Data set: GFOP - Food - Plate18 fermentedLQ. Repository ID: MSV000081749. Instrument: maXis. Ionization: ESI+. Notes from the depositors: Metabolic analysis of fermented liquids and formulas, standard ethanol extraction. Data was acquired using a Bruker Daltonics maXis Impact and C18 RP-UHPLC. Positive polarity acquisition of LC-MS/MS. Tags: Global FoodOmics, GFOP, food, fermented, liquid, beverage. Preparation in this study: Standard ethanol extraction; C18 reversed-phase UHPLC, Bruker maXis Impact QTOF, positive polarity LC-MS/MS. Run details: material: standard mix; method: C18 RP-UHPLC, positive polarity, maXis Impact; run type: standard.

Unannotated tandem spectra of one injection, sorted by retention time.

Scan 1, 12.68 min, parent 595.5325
strong (>30%): 593.5118 595.5295
weak (<5%): 593.3441 593.3970

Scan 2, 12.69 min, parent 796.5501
strong (>30%): 796.5486
medium (5-30%): 130.1601 307.2599 793.5283
weak (<5%): 133.0861 497.3568 794.0590 794.5485

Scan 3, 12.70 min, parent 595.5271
strong (>30%): 595.5279
medium (5-30%): 593.5138
weak (<5%): 593.4300

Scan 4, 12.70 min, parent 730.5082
strong (>30%): 730.5109
medium (5-30%): 307.2660 686.4323 728.4719
weak (<5%): 541.3684 659.5121 727.4789 727.6055 727.9771 728.5932

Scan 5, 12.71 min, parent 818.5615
strong (>30%): 818.5649
medium (5-30%): 307.2689 815.0399 815.5377 816.0703
weak (<5%): 133.0828 263.2341 814.5453 816.5975 816.6649

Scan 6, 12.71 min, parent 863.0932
strong (>30%): 863.0933
medium (5-30%): 307.2656 859.5836
weak (<5%): 860.0807 860.5767 861.2249 861.5705

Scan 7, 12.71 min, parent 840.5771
strong (>30%): 840.5757
medium (5-30%): 307.2599 837.5797 838.5794
weak (<5%): 177.1112 838.0615

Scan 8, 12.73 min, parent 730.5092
strong (>30%): 730.5097
medium (5-30%): 307.2672 727.4786
weak (<5%): 421.2152 497.3440 541.3699 683.4252 686.4381 727.6021 728.4921

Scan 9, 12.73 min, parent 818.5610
strong (>30%): 818.5603
medium (5-30%): 307.2644 816.5640 816.6457
weak (<5%): 308.2636 815.0381 815.5195 815.5590 816.0443 817.0447

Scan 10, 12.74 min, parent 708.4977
strong (>30%): 708.4947
medium (5-30%): 307.2638 643.5223 705.5541 705.8011
weak (<5%): 453.3235 497.3436 705.4683 705.6075 706.1305

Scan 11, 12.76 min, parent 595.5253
strong (>30%): 593.5114 595.5272
weak (<5%): 592.5317

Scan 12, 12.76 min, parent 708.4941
strong (>30%): 708.4948
medium (5-30%): 307.2648 453.3199 643.5314 705.4531 706.6156
weak (<5%): 497.3438 705.5618 706.1328 706.5222

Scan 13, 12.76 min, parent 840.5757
strong (>30%): 840.5760
medium (5-30%): 307.2612 838.0879
weak (<5%): 245.2242 263.2396 837.5790 838.5538

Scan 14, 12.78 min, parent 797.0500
strong (>30%): 797.0504
medium (5-30%): 307.2612
weak (<5%): 308.2644 453.3110 497.3418 541.3694 793.5369 794.0403 794.5569 795.5402

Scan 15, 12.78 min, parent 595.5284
strong (>30%): 593.5117 595.5249
weak (<5%): 593.3811

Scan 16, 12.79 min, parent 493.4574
strong (>30%): 493.4587
medium (5-30%): 336.8040 381.8031 425.2108 426.7948

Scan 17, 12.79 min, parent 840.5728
strong (>30%): 840.5767
medium (5-30%): 307.2649 838.0803 838.5216 838.5750
weak (<5%): 89.0604 133.0867 263.2402 453.3239

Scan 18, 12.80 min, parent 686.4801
strong (>30%): 686.4812
medium (5-30%): 453.3104 497.3424 595.3843 683.4419 683.5780 684.5804
weak (<5%): 283.2555 307.2652 619.5494

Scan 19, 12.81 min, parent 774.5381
strong (>30%): 774.5363
medium (5-30%): 307.2635
weak (<5%): 133.0882 263.2363 453.3202 497.3468 509.2497 541.3667 585.3925 772.0459

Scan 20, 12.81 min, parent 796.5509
strong (>30%): 796.5504
medium (5-30%): 307.2625 793.5073
weak (<5%): 263.2381 308.2676 541.3757 727.4658 771.4827 794.0450 794.5553

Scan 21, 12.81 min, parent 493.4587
strong (>30%): 493.4608
medium (5-30%): 425.2137
weak (<5%): 336.8015

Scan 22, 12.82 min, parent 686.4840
strong (>30%): 686.4825
medium (5-30%): 497.3448 551.3629 683.5812
weak (<5%): 307.2614 453.3167 595.3806 684.6047

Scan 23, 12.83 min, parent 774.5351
strong (>30%): 774.5373
medium (5-30%): 307.2610 497.3463
weak (<5%): 89.0608 195.1205 541.3707 585.3988 727.4647 771.5274 772.5399

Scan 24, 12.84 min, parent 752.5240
strong (>30%): 752.5244
medium (5-30%): 307.2618 541.3806
weak (<5%): 133.0825 263.2448 453.3178 465.2319 497.3517 683.4400 750.5046

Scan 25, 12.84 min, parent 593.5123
strong (>30%): 593.5125
weak (<5%): 591.4932

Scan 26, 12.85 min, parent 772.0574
strong (>30%): 307.2645 769.6027
medium (5-30%): 263.2419 308.2627 453.3099 497.3410 509.2573 541.3710 683.4321 772.0471

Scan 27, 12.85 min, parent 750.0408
strong (>30%): 133.0845 307.2628 453.3222 465.2358 497.3430 541.3684 585.3993 747.5768
medium (5-30%): 308.2660 595.3898

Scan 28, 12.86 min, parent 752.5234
strong (>30%): 752.5237
medium (5-30%): 307.2634
weak (<5%): 308.2672 453.3164 465.2380 466.2350 497.3460 541.3723 585.3962 750.5251

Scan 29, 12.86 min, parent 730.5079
strong (>30%): 730.5114
weak (<5%): 307.2625 453.3254 497.3503 541.3707 595.3834 629.4224 639.4084 683.4366 686.4444

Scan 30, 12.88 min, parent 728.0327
strong (>30%): 307.2643 497.3436 541.3797 551.3558 685.4351 686.4391 725.5845
medium (5-30%): 453.3241 595.3743 639.4166
